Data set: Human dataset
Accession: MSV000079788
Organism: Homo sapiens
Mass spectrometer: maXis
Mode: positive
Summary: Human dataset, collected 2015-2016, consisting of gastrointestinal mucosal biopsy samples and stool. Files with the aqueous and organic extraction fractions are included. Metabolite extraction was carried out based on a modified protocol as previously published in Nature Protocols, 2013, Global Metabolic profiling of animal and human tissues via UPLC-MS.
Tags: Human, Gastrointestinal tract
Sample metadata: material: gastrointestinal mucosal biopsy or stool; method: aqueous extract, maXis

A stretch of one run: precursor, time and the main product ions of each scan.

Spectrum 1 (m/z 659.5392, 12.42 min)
m/z, Intensität
157.028, 6
172.074, 8
239.210, 6
247.220, 11
254.835, 6
272.170, 8
284.828, 8
284.956, 6
286.138, 7
303.835, 8
327.245, 9
397.092, 7
397.270, 7
404.734, 7
449.872, 6
459.275, 8
465.003, 7
478.869, 7
577.661, 9
581.202, 7
598.173, 8
659.538, 100

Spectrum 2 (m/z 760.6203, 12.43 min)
m/z, Intensität
123.059, 5
125.007, 9
149.108, 4
179.101, 6
184.083, 100
185.084, 12
186.089, 4
210.098, 6
230.142, 4
282.281, 4
285.295, 5
338.202, 5
344.652, 5
422.856, 5
435.062, 5
542.917, 4
544.753, 4
670.225, 5
695.013, 5
757.493, 6
757.557, 5
760.615, 8

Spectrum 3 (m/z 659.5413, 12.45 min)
m/z, Intensität
119.097, 9
136.082, 8
158.976, 7
161.095, 6
232.092, 7
273.985, 8
312.908, 6
321.262, 7
351.269, 10
356.970, 6
376.222, 6
377.732, 8
398.731, 7
431.378, 6
459.309, 7
476.312, 7
503.188, 8
506.699, 7
593.668, 6
629.092, 7
637.301, 6
659.543, 100

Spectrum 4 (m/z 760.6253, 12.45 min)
m/z, Intensität
98.989, 4
113.140, 5
125.008, 9
159.008, 5
165.135, 4
175.137, 5
181.170, 4
184.083, 100
185.084, 7
248.257, 4
276.194, 4
293.912, 4
376.138, 4
432.316, 4
437.905, 4
472.524, 5
474.821, 4
476.312, 5
591.481, 4
680.654, 4
757.644, 4
760.618, 10

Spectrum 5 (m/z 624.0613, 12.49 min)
m/z, Intensität
289.954, 1
331.968, 2
351.976, 1
393.987, 3
413.993, 2
415.990, 2
456.007, 3
458.004, 1
476.015, 4
478.009, 5
540.030, 13
541.033, 2
558.041, 4
622.057, 100
624.063, 2

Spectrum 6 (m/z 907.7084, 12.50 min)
m/z, Intensität
257.066, 7
285.824, 10
306.994, 7
323.911, 7
335.260, 8
344.919, 9
358.756, 8
365.139, 7
416.703, 7
429.176, 7
435.296, 7
495.118, 7
505.361, 8
507.678, 8
596.591, 8
656.424, 9
712.373, 8
736.545, 7
738.693, 7
792.750, 7
849.452, 7
907.709, 100

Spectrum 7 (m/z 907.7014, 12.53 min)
m/z, Intensität
73.974, 8
169.030, 10
220.103, 9
257.262, 8
263.133, 9
290.990, 7
306.008, 8
341.320, 13
443.142, 7
488.700, 7
543.777, 9
556.613, 8
609.032, 8
671.211, 7
697.150, 8
734.583, 12
763.492, 7
781.347, 8
801.259, 7
831.484, 7
904.641, 8
907.702, 100

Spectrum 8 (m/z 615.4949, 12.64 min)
m/z, Intensität
112.124, 8
151.076, 11
199.870, 8
255.104, 11
269.118, 9
277.126, 8
280.086, 10
282.821, 10
290.192, 8
322.381, 9
326.984, 9
331.007, 9
339.254, 12
365.320, 10
457.331, 9
487.857, 11
522.272, 10
549.213, 9
557.175, 13
557.234, 9
558.020, 10
615.492, 100

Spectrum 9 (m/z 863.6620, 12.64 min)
m/z, Intensität
255.059, 9
257.251, 6
283.021, 6
289.127, 10
308.319, 7
329.075, 6
351.257, 7
362.757, 6
374.242, 6
435.286, 6
469.729, 8
495.893, 7
522.528, 6
586.337, 6
645.116, 7
645.696, 7
662.130, 6
695.495, 8
699.543, 7
758.423, 6
763.643, 8
863.658, 100

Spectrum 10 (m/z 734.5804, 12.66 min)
m/z, Intensität
97.106, 5
184.075, 100
185.079, 16
186.082, 8
265.140, 5
284.812, 5
286.814, 6
301.135, 5
304.907, 6
344.287, 6
346.855, 5
384.719, 5
403.194, 6
407.308, 5
432.147, 8
440.155, 5
462.774, 8
479.702, 5
483.318, 5
609.044, 5
637.332, 6
719.470, 5

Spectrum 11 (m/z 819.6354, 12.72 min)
m/z, Intensität
121.105, 10
123.117, 12
135.119, 12
168.962, 11
177.117, 11
204.093, 13
265.264, 10
279.162, 10
284.816, 10
295.303, 12
341.312, 10
344.782, 10
371.285, 13
427.170, 10
557.602, 10
560.417, 10
565.449, 10
601.709, 11
611.855, 12
633.592, 21
672.626, 15
819.636, 100

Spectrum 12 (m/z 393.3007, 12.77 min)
m/z, Intensität
89.008, 7
145.018, 6
148.036, 6
149.024, 100
150.031, 16
152.995, 6
162.994, 6
165.023, 6
169.015, 7
174.992, 10
187.028, 6
199.013, 7
201.042, 7
214.990, 6
215.060, 7
217.881, 7
234.091, 7
235.080, 6
280.250, 6
347.775, 6
391.208, 9
393.302, 14

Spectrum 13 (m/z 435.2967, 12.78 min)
m/z, Intensität
94.991, 17
98.974, 14
113.001, 70
124.090, 14
133.002, 13
139.020, 13
140.000, 13
151.981, 13
155.935, 14
168.008, 14
169.031, 100
170.032, 13
173.014, 17
177.994, 14
185.019, 14
191.001, 16
192.033, 13
195.191, 13
217.040, 20
224.177, 13
331.183, 20
433.332, 15

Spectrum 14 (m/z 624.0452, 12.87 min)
m/z, Intensität
287.952, 1
289.949, 1
331.961, 2
351.966, 2
373.971, 1
393.977, 5
395.972, 1
413.984, 2
415.979, 2
455.997, 3
457.992, 1
476.002, 3
477.998, 6
540.016, 14
541.021, 2
558.027, 5
622.042, 100
624.044, 5

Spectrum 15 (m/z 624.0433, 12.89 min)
m/z, Intensität
269.941, 1
289.946, 1
331.958, 2
351.963, 2
393.976, 4
413.983, 2
415.978, 2
455.994, 3
457.988, 1
475.999, 3
477.997, 5
540.015, 13
541.016, 2
558.024, 5
622.039, 100
624.042, 2

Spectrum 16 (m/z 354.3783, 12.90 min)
m/z, Intensität
95.085, 9
124.987, 9
129.128, 9
148.089, 8
158.153, 14
158.999, 21
184.085, 9
186.021, 8
191.150, 9
213.118, 10
249.900, 13
256.132, 9
264.263, 9
265.271, 10
284.300, 34
285.306, 12
285.340, 8
289.798, 10
292.806, 9
309.218, 11
344.090, 9
354.379, 100

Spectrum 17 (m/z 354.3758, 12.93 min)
m/z, Intensität
130.981, 12
153.995, 9
158.137, 10
165.976, 10
172.169, 9
175.044, 10
175.118, 10
184.079, 29
193.056, 9
213.218, 10
217.896, 11
223.885, 12
225.130, 10
257.079, 10
266.291, 12
273.969, 10
284.294, 19
284.343, 12
285.304, 10
287.072, 9
287.800, 10
354.378, 100

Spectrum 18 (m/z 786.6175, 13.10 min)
m/z, Intensität
107.087, 9
125.010, 8
136.079, 8
137.136, 8
159.102, 10
184.075, 100
185.079, 9
185.892, 8
188.912, 9
264.833, 9
265.257, 10
284.819, 24
321.022, 7
323.144, 9
327.062, 8
327.238, 7
339.292, 9
431.324, 10
603.547, 16
604.538, 10
605.558, 27
628.988, 8

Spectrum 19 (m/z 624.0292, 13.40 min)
m/z, Intensität
289.942, 1
331.952, 2
351.959, 2
393.967, 4
413.977, 2
415.970, 3
455.984, 3
457.981, 1
475.992, 3
477.987, 5
540.003, 15
541.005, 3
558.013, 5
622.027, 100
624.030, 3

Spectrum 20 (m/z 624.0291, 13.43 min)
m/z, Intensität
289.940, 2
290.922, 1
331.951, 2
351.957, 2
393.967, 4
413.975, 3
415.966, 3
455.984, 3
457.980, 1
475.988, 4
477.985, 6
478.987, 1
540.001, 14
541.004, 2
558.010, 4
622.024, 100
624.028, 3

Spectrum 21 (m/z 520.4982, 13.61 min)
m/z, Intensität
135.117, 8
144.974, 8
163.121, 10
169.916, 7
184.070, 8
184.090, 8
215.127, 7
245.049, 8
250.248, 22
252.263, 18
253.278, 10
264.263, 100
265.268, 18
266.270, 9
270.155, 7
282.274, 14
283.276, 9
299.754, 8
307.101, 8
324.196, 7
351.254, 12
354.084, 8

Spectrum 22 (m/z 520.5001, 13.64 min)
m/z, Intensität
109.099, 4
110.098, 4
163.147, 4
184.887, 4
185.826, 4
225.231, 4
239.234, 6
250.249, 10
252.262, 17
252.293, 4
253.266, 4
256.248, 8
264.263, 100
265.267, 34
267.265, 4
282.275, 17
351.240, 4
355.980, 4
384.690, 4
454.322, 4
479.811, 4
490.495, 4

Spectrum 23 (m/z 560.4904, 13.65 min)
m/z, Intensität
158.994, 10
166.003, 11
184.880, 13
220.015, 11
286.799, 11
291.049, 11
295.184, 10
296.120, 12
331.122, 11
334.953, 11
336.118, 11
339.153, 17
389.250, 10
395.237, 10
396.032, 10
435.303, 12
499.898, 14
539.394, 13
543.483, 12
557.352, 12
558.466, 14
560.490, 100

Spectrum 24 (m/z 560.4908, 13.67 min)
m/z, Intensität
107.894, 7
111.090, 12
156.090, 7
184.879, 9
211.079, 8
211.146, 8
238.905, 8
284.813, 7
302.814, 8
333.114, 9
344.762, 10
347.132, 8
373.947, 8
392.263, 7
422.341, 9
423.097, 9
471.233, 8
477.328, 8
558.196, 8
558.387, 8
558.544, 11
560.491, 100

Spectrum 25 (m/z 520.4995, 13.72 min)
m/z, Intensität
95.084, 2
107.086, 2
150.828, 2
174.958, 2
179.190, 1
183.080, 1
183.217, 2
184.068, 2
219.944, 2
234.078, 1
247.236, 2
250.254, 2
252.265, 14
253.267, 3
256.262, 4
264.264, 100
265.269, 25
281.230, 2
281.274, 1
282.273, 17
283.282, 7
502.493, 2

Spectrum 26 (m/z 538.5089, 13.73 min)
m/z, Intensität
252.264, 13
253.267, 2
256.259, 2
264.264, 100
265.267, 17
266.270, 2
282.274, 14
283.277, 3
502.488, 1
520.498, 3
521.500, 1

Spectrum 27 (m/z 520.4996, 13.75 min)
m/z, Intensität
83.084, 1
106.954, 2
108.090, 1
111.116, 3
149.129, 2
159.034, 2
184.979, 1
214.868, 1
252.262, 16
253.266, 3
257.918, 2
264.226, 2
264.263, 100
265.267, 16
266.269, 3
282.273, 14
344.231, 1
405.823, 1
491.488, 1
517.367, 2
518.360, 2
520.499, 2

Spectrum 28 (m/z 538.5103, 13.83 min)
m/z, Intensität
95.084, 1
109.098, 1
211.205, 1
252.264, 10
253.266, 2
256.259, 3
264.264, 100
265.268, 20
266.275, 4
282.274, 17
283.277, 4
284.289, 3
302.301, 1
502.489, 2
520.503, 3
521.501, 2
522.513, 3
523.523, 1
535.309, 1

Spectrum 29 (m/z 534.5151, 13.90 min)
m/z, Intensität
64.070, 7
107.972, 6
121.099, 7
157.083, 6
164.916, 7
184.888, 6
236.044, 8
252.264, 17
256.264, 10
264.264, 100
265.264, 7
282.273, 40
283.272, 6
284.804, 11
308.109, 8
344.781, 6
363.164, 6
405.979, 7
445.286, 6
470.212, 8
490.402, 8
532.969, 9

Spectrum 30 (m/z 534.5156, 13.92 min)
m/z, Intensität
107.080, 7
135.113, 5
158.962, 7
162.044, 6
163.904, 6
176.059, 7
185.128, 6
206.890, 7
252.267, 15
256.984, 5
264.263, 100
264.301, 11
278.277, 6
282.269, 14
284.810, 5
364.783, 6
365.091, 5
453.446, 6
497.191, 5
497.266, 7
504.491, 5
532.396, 5

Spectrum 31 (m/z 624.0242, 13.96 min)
m/z, Intensität
287.944, 1
290.921, 1
331.949, 2
351.954, 1
393.964, 3
413.968, 2
415.967, 2
455.978, 3
475.986, 3
477.981, 5
478.984, 1
539.998, 13
541.001, 2
558.008, 5
622.020, 100
624.023, 2

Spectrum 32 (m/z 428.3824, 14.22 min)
m/z, Intensität
119.090, 10
175.003, 7
175.035, 9
176.059, 7
198.029, 7
200.009, 6
251.116, 7
258.886, 7
273.123, 8
282.262, 7
291.005, 9
293.829, 7
315.168, 8
325.194, 8
345.242, 7
362.157, 7
382.249, 8
409.382, 7
413.361, 11
426.361, 16
426.391, 7
428.380, 100

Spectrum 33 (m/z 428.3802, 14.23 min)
m/z, Intensität
101.054, 6
158.989, 8
162.047, 6
184.984, 5
195.025, 6
206.892, 6
236.236, 6
239.049, 6
245.173, 7
246.167, 5
273.163, 6
287.216, 6
294.201, 6
295.105, 6
300.787, 6
335.160, 6
373.229, 7
394.234, 6
402.127, 7
414.352, 6
426.395, 6
428.381, 100

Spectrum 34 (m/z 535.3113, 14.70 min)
m/z, Intensität
162.991, 15
170.084, 14
174.010, 12
183.002, 14
203.064, 14
220.831, 15
241.045, 16
283.287, 13
293.049, 14
328.223, 15
340.192, 13
343.207, 18
390.009, 12
398.217, 12
445.244, 13
504.797, 12
519.280, 13
532.118, 14
532.375, 15
533.304, 20
533.473, 20
535.317, 100

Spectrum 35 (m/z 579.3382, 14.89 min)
m/z, Intensität
196.866, 11
204.065, 9
210.034, 12
216.920, 8
217.070, 8
253.097, 9
277.231, 9
325.197, 8
327.222, 21
328.216, 14
329.236, 10
343.214, 13
344.220, 13
373.233, 12
421.846, 11
463.129, 8
493.226, 12
532.284, 10
533.343, 12
562.406, 10
577.324, 12
579.339, 100

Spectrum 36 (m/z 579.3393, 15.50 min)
m/z, Intensität
158.962, 11
185.060, 10
199.077, 13
213.013, 10
221.018, 13
238.945, 10
241.055, 12
250.185, 13
254.048, 12
259.082, 9
262.848, 10
315.179, 13
321.050, 10
327.051, 10
328.220, 15
343.214, 12
373.221, 19
374.217, 11
398.155, 10
445.108, 11
577.255, 16
579.341, 100

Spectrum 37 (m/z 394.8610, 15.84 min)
m/z, Intensität
49.050, 14
90.977, 18
94.062, 13
134.101, 13
135.081, 14
147.002, 15
158.962, 100
162.053, 15
169.056, 14
190.906, 16
226.958, 18
261.084, 12
262.081, 12
283.094, 18
310.090, 15
318.320, 14
321.267, 13
324.163, 12
333.176, 16
338.359, 13
347.257, 13
380.255, 13

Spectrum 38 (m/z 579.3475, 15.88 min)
m/z, Intensität
118.087, 8
155.070, 7
170.963, 8
175.034, 14
189.053, 10
228.086, 9
252.968, 9
284.145, 10
288.150, 7
297.360, 8
327.224, 11
333.194, 8
343.236, 7
344.238, 8
345.201, 8
373.231, 11
374.238, 8
413.131, 9
428.146, 9
443.131, 7
577.350, 7
579.344, 100

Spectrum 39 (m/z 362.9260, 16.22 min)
m/z, Intensität
90.975, 9
116.052, 9
117.073, 8
120.075, 10
125.055, 9
158.964, 100
182.893, 9
189.089, 8
196.102, 8
215.090, 7
226.953, 50
260.861, 8
268.233, 8
268.303, 9
278.135, 8
319.160, 14
320.147, 7
344.141, 8
346.338, 10
361.144, 10
361.236, 14
361.374, 9

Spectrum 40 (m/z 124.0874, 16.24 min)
m/z, Intensität
106.064, 8
107.062, 15
109.049, 8
109.077, 8
110.079, 10
120.080, 12
121.088, 11
122.097, 10
124.086, 100

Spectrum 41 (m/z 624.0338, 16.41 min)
m/z, Intensität
289.941, 1
331.953, 2
353.956, 1
373.961, 1
393.970, 3
413.977, 2
415.972, 2
455.986, 2
475.993, 3
477.988, 4
540.005, 13
541.009, 2
558.016, 4
622.029, 100
624.034, 2

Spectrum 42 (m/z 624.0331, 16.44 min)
m/z, Intensität
289.943, 1
331.953, 2
351.958, 2
393.969, 3
413.976, 2
415.973, 2
455.986, 3
457.982, 1
475.993, 3
477.988, 5
540.005, 12
541.009, 2
558.015, 5
622.029, 100
624.034, 2

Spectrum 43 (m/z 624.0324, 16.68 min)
m/z, Intensität
331.953, 2
351.958, 1
393.969, 3
413.974, 2
415.970, 2
455.986, 2
457.981, 1
475.991, 3
477.988, 4
540.004, 11
541.006, 2
558.014, 4
622.029, 100
624.032, 2

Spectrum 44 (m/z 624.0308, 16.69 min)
m/z, Intensität
331.953, 1
351.959, 1
393.968, 3
413.975, 2
415.972, 2
455.985, 3
475.991, 3
477.987, 5
540.005, 11
541.007, 1
558.014, 3
622.029, 100
624.031, 2

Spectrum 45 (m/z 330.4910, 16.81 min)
m/z, Intensität
156.871, 12
172.861, 42
174.896, 11
175.907, 10
187.928, 12
189.876, 10
190.872, 100
200.869, 25
202.872, 37
208.882, 43
218.870, 25
219.871, 10
219.893, 11
226.893, 39
236.879, 22
237.909, 15
246.860, 32
248.859, 11
254.887, 12
264.870, 28
282.881, 36
283.882, 10

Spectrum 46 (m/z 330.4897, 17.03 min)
m/z, Intensität
144.870, 7
164.886, 7
172.860, 57
179.879, 11
180.885, 10
189.873, 9
190.871, 100
191.874, 7
200.867, 39
201.865, 13
202.871, 21
208.881, 68
209.882, 9
218.868, 13
220.882, 12
226.892, 61
229.889, 7
236.876, 18
246.861, 44
254.884, 15
264.873, 28
282.880, 26
